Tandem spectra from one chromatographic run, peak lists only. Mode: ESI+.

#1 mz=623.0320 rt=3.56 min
-----
125.9916	12
269.9370	9
289.9427	17
290.9276	10
329.9576	9
331.9536	27
351.9608	15
353.9558	9
393.9709	43
413.9764	24
415.9727	20
455.9862	29
475.9943	34
477.9910	41
540.0060	81
541.0097	10
558.0165	32
623.0315	100
-----

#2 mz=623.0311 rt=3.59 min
-----
125.9912	10
269.9366	12
289.9432	17
291.9377	9
331.9539	25
351.9611	17
353.9550	10
393.9701	37
413.9772	27
415.9729	21
455.9873	28
457.9838	9
475.9933	32
477.9889	41
540.0065	77
541.0094	10
558.0164	28
623.0318	100
-----

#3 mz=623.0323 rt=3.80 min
-----
125.9921	8
269.9367	11
289.9432	16
291.9386	9
331.9539	24
351.9595	18
353.9562	9
393.9704	37
413.9770	22
415.9727	18
455.9866	27
457.9812	11
475.9945	29
477.9896	40
540.0053	74
541.0095	8
558.0172	26
623.0320	100
-----

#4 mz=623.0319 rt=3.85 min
-----
125.9913	9
269.9365	11
289.9422	14
290.9273	11
331.9532	22
351.9597	16
353.9560	9
393.9698	43
413.9763	24
415.9729	17
455.9863	28
457.9834	9
475.9940	31
477.9884	37
540.0058	78
541.0077	10
558.0164	29
623.0317	100
-----

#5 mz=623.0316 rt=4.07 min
-----
125.9911	12
269.9372	12
289.9438	16
290.9282	10
291.9396	9
331.9535	20
351.9598	20
373.9646	9
393.9699	32
413.9764	27
415.9720	19
455.9882	27
475.9933	28
477.9896	37
540.0061	74
541.0110	9
558.0161	24
623.0319	100
-----

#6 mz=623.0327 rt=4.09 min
-----
125.9917	15
269.9366	16
289.9434	23
290.9279	16
291.9376	13
331.9540	29
351.9608	27
353.9551	15
393.9703	60
413.9771	37
415.9726	26
455.9882	40
475.9936	36
477.9896	61
540.0059	100
541.0070	13
558.0168	38
623.0320	100
-----

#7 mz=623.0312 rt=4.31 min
-----
125.9914	10
269.9363	12
287.9472	8
289.9436	14
290.9287	8
331.9536	25
351.9600	21
353.9573	10
393.9709	39
413.9772	24
415.9727	21
455.9879	27
457.9838	10
475.9934	31
477.9896	46
540.0057	73
558.0157	28
623.0325	100
-----

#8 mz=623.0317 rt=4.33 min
-----
269.9363	13
289.9436	18
290.9258	11
291.9380	10
331.9536	28
333.9497	10
351.9586	18
393.9713	44
395.9666	10
413.9762	28
415.9723	23
455.9866	31
475.9940	32
477.9896	41
540.0060	83
541.0091	11
558.0168	35
623.0318	100
-----

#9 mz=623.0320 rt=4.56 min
-----
125.9909	10
269.9371	12
289.9429	16
290.9284	9
291.9383	11
331.9545	31
351.9608	17
353.9553	10
393.9711	44
413.9764	21
415.9721	20
455.9863	26
475.9927	30
477.9894	44
540.0066	75
541.0090	12
558.0175	31
623.0311	100
-----

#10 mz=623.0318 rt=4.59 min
-----
125.9916	11
269.9371	17
274.9327	11
289.9435	22
290.9265	13
329.9583	11
331.9542	32
351.9611	23
393.9712	44
413.9770	28
415.9730	25
455.9872	32
457.9829	11
475.9934	34
477.9900	50
540.0065	80
558.0166	29
623.0325	100
-----

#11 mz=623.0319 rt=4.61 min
-----
125.9916	10
269.9371	13
289.9429	17
290.9278	10
291.9391	9
329.9587	9
331.9529	24
351.9595	18
393.9705	43
413.9773	21
415.9729	21
455.9883	30
475.9940	36
477.9898	46
540.0057	75
541.0089	11
558.0160	31
623.0316	100
-----

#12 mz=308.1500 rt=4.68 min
-----
72.0804	5
84.0436	5
84.0810	10
86.0970	15
120.0808	8
128.0701	7
129.1033	7
220.0962	12
251.0799	7
308.1490	100
-----

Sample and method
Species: Pseudoalteromonas
Instrument: impact II
Material: bacterial culture from coral isolate
Extract: fresh (wet) material
